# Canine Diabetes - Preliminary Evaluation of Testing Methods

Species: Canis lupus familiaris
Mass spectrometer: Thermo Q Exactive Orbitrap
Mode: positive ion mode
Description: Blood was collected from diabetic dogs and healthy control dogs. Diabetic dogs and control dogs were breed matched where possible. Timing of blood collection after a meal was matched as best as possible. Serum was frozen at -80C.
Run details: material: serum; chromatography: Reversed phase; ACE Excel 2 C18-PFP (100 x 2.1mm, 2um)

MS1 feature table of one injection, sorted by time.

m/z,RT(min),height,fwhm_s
99.044,4.18,5.9e5,201
264.968,4.19,5.0e5,13
287.984,4.19,3.7e5,14
326.972,4.19,1.8e5,13
269.973,4.20,2.1e5,13
151.096,4.21,2.3e5,6
173.078,4.22,4.9e5,6
121.072,4.22,2.0e5,77
155.081,4.24,7.8e5,7
203.138,4.36,2.5e5,6
321.081,4.45,2.1e5,6
98.984,4.47,3.6e5,308
97.008,4.55,1.7e5,187
139.982,4.66,8.1e5,251
173.043,4.66,2.4e5,9
226.104,4.66,2.3e5,8
157.974,4.66,2.2e5,203
151.061,4.67,2.8e5,7
161.969,4.76,1.9e5,195
164.948,4.76,2.4e5,187
116.966,4.78,6.3e5,199
126.998,4.78,4.6e5,201
129.055,4.79,2.2e5,151
125.002,4.81,2.7e5,187
153.066,4.87,2.2e5,7
130.965,4.94,9.7e5,190
100.076,4.94,7.0e5,16
166.986,4.94,3.3e5,176
136.953,4.94,1.1e6,191
152.997,4.95,2.4e5,188
134.987,4.95,2.7e5,191
122.057,4.97,3.0e5,14
99.003,5.10,3.7e5,139
105.003,5.23,3.1e5,120
83.022,5.35,4.5e5,82
128.019,5.53,4.9e5,214
222.079,5.58,5.2e5,8
130.050,5.58,2.2e5,10
270.108,5.61,2.3e5,6
152.070,5.61,4.0e5,7
140.068,5.62,1.3e6,66
290.085,5.63,1.1e6,6
136.061,5.63,1.0e6,6
199.107,5.72,2.5e5,6
117.536,5.72,2.5e5,5
129.044,5.73,2.9e5,6
120.039,5.73,2.7e5,5
169.047,5.76,1.8e5,5
150.014,5.80,6.3e5,81
122.019,5.80,5.5e5,224
222.079,5.82,8.1e5,5
148.018,5.82,1.8e5,220
130.050,5.83,2.2e5,6
247.128,5.86,5.5e5,4
120.024,5.87,3.8e5,241
90.055,5.88,3.3e5,17
431.387,5.91,7.0e5,6
157.170,5.91,5.3e5,5
140.143,5.91,2.4e5,5
171.112,5.91,1.8e5,2
129.044,5.94,6.6e5,5
120.039,5.94,2.2e5,5
180.989,5.94,1.9e5,68
90.055,5.95,4.0e5,11
227.138,5.95,1.8e5,5
140.045,5.96,1.9e5,3
189.123,5.97,2.3e5,3
257.112,5.97,1.7e5,3
130.008,5.97,3.0e5,80
202.180,5.99,1.2e6,2
174.123,6.00,1.2e6,3
332.248,6.08,4.4e5,3
353.039,6.08,4.2e5,3
314.145,6.08,3.7e5,3
408.147,6.08,3.1e5,3
154.021,6.08,2.8e5,3
215.138,6.08,2.4e5,3
288.061,6.08,2.3e5,2
257.045,6.08,2.2e5,3
307.043,6.08,2.1e5,4
138.043,6.08,9.6e5,2
100.033,6.08,5.1e5,101
308.574,6.08,3.2e5,2
163.026,6.09,7.5e5,3
422.101,6.09,2.5e5,2
204.053,6.09,1.8e5,3
140.081,6.09,7.3e5,2
133.049,6.09,3.9e5,3
195.047,6.09,2.6e5,3
174.534,6.09,1.2e6,3
328.124,6.09,2.9e5,2
101.528,6.09,2.2e5,72
248.149,6.10,2.0e5,2
157.083,6.10,3.5e5,3
256.097,6.12,2.6e5,3
199.107,6.14,4.0e5,2
200.115,6.14,3.9e5,3
262.128,6.14,2.1e5,2
99.014,6.15,2.0e5,11
122.547,6.16,4.4e5,3
70.013,6.16,1.2e6,125
82.537,6.18,6.3e5,27
90.055,6.18,3.8e5,30
217.190,6.18,3.3e5,3
171.112,6.18,3.1e5,4
125.059,6.19,2.1e5,4
241.154,6.20,1.0e6,5
279.100,6.20,4.5e5,3
158.003,6.20,6.1e5,83
156.138,6.21,3.3e5,3
109.022,6.21,1.7e5,8
589.171,6.22,2.7e5,2
171.102,6.22,1.2e6,3
89.507,6.22,4.9e5,9
322.054,6.23,3.8e5,2
131.081,6.23,3.0e5,9
132.003,6.23,3.0e5,122
250.038,6.23,8.9e5,3
107.049,6.23,8.4e5,3
77.038,6.23,6.7e5,2
158.027,6.23,3.8e5,3
190.085,6.23,2.0e5,3
91.053,6.23,5.6e5,3
79.054,6.23,3.2e5,3
104.062,6.23,2.8e5,3
82.022,6.23,2.0e5,9
210.050,6.24,3.0e5,3
369.111,6.24,2.0e5,1
74.023,6.24,1.8e5,2
167.032,6.24,1.7e5,2
150.063,6.24,2.9e5,3
167.147,6.24,2.2e5,3
174.110,6.24,2.1e5,1
121.077,6.24,2.0e5,3
162.998,6.24,5.5e5,106
111.541,6.24,3.3e5,6
199.108,6.25,1.8e5,2
102.128,6.25,6.4e5,12
165.861,6.25,2.6e5,3
88.023,6.26,8.1e5,21
186.956,6.27,2.9e5,115
118.123,6.27,5.5e5,5
172.956,6.27,2.3e5,101
141.026,6.28,3.6e5,2
129.518,6.28,6.5e5,2
166.026,6.28,1.9e5,2
143.034,6.28,5.8e5,3
226.986,6.28,3.5e5,3
184.060,6.28,2.5e5,3
162.007,6.29,3.3e5,2
111.507,6.29,2.9e5,3
132.522,6.29,2.8e5,3
293.074,6.29,2.3e5,2
121.014,6.29,1.7e5,2
271.092,6.30,2.3e5,2
158.961,6.33,1.1e6,190
141.042,6.34,2.1e5,2
533.159,6.34,9.1e5,2
257.098,6.34,4.7e5,2
511.178,6.34,4.1e5,1
302.097,6.34,3.2e5,2
186.050,6.34,2.6e5,2
395.153,6.35,4.4e5,3
141.053,6.35,4.3e5,3
176.971,6.35,1.9e5,206
328.138,6.35,4.7e5,3
161.092,6.36,2.2e5,3
99.014,6.37,2.4e5,9
82.537,6.38,6.4e5,85
195.065,6.38,3.2e5,2
211.107,6.38,3.6e5,2
216.122,6.41,3.3e5,2
206.081,6.43,2.0e5,2
144.102,6.44,2.1e5,3
146.117,6.45,6.2e5,3
124.087,6.45,2.0e5,82
123.080,6.45,3.4e5,9
185.626,6.45,2.3e5,5
136.075,6.48,4.8e5,3
180.101,6.48,3.7e5,2
202.143,6.50,6.7e5,2
157.083,6.52,1.3e6,7
265.121,6.54,2.0e5,2
89.507,6.58,6.6e5,21
245.095,6.58,2.3e5,2
267.076,6.59,3.2e5,2
130.086,6.59,2.0e5,3
77.999,6.60,1.8e5,22
194.117,6.61,1.4e6,14
144.102,6.61,4.0e5,5
287.073,6.61,3.8e5,2
171.112,6.61,9.0e5,3
159.054,6.61,5.9e5,2
128.054,6.61,2.1e5,2
150.049,6.62,1.3e6,2
242.099,6.62,8.5e5,2
170.562,6.62,7.8e5,2
119.049,6.62,3.1e5,2
158.081,6.63,1.4e6,7
99.080,6.63,2.2e5,3
